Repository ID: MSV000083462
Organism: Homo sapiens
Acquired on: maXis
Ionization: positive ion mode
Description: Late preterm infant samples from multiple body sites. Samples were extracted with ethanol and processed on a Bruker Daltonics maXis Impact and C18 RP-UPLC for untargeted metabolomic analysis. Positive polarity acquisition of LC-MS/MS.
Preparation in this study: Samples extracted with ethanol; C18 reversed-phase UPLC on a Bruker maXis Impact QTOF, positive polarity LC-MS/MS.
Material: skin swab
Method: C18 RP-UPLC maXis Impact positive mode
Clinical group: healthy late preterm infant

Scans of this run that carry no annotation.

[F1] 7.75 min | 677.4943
peakList <- data.frame(productMz = c(337.1126, 338.1167, 365.1433, 366.1472, 675.4133, 675.4747, 677.4946),
  height = c(22, 4, 42, 7, 1, 2, 100))

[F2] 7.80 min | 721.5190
peakList <- data.frame(productMz = c(133.0896, 337.1098, 365.1505, 718.4358, 719.4583, 721.5214),
  height = c(2, 2, 2, 2, 3, 100))

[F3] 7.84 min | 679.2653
peakList <- data.frame(productMz = c(337.1117, 338.1138, 365.1438, 366.1464, 367.1500, 677.4947),
  height = c(44, 12, 100, 26, 3, 84))

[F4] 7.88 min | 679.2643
peakList <- data.frame(productMz = c(337.1119, 338.1147, 365.1429, 366.1459, 367.1470, 677.4930),
  height = c(39, 8, 86, 19, 2, 100))

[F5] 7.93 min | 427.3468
peakList <- data.frame(productMz = c(125.0960, 147.1204, 151.0808, 161.1430, 169.0999, 179.0705, 197.0813, 225.0833, 381.3202, 382.3203, 425.2875, 425.3678, 427.3473),
  height = c(5, 5, 7, 3, 3, 8, 4, 13, 8, 4, 3, 4, 100))

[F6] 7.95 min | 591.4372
peakList <- data.frame(productMz = c(393.3622, 411.3704, 412.3727, 413.3771, 429.3773, 589.4401),
  height = c(2, 100, 30, 4, 4, 68))

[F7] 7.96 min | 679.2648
peakList <- data.frame(productMz = c(337.1111, 338.1152, 365.1432, 366.1473, 367.1495, 677.4936),
  height = c(45, 10, 100, 22, 2, 63))

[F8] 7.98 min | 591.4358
peakList <- data.frame(productMz = c(133.0898, 333.2885, 411.3706, 412.3737, 413.3800, 429.3812, 589.4388, 591.4423),
  height = c(2, 2, 100, 38, 3, 3, 71, 4))

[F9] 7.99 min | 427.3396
peakList <- data.frame(productMz = c(105.0379, 201.1332, 325.2591, 340.2832, 381.3246, 382.3245, 424.4947, 427.3447),
  height = c(5, 4, 5, 13, 28, 14, 7, 100))

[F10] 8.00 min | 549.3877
peakList <- data.frame(productMz = c(233.0824, 337.1110, 338.1140, 494.0085, 545.4160, 546.3563, 546.4172, 547.3736, 547.4202, 549.3863),
  height = c(2, 16, 3, 1, 1, 2, 23, 10, 8, 100))

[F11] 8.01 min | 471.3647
peakList <- data.frame(productMz = c(95.0866, 107.0915, 113.0258, 133.1073, 161.1369, 185.0132, 197.0169, 341.2880, 369.3201, 383.3438, 411.3305, 412.3370, 437.3525, 453.3362, 469.3367),
  height = c(56, 47, 73, 45, 54, 45, 43, 45, 87, 93, 100, 89, 63, 89, 57))

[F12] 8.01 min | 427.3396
peakList <- data.frame(productMz = c(107.0867, 131.0882, 147.1227, 159.1201, 243.1883, 340.2827, 381.3194, 409.3454, 425.3179, 427.3455),
  height = c(6, 4, 5, 5, 4, 12, 16, 4, 5, 100))
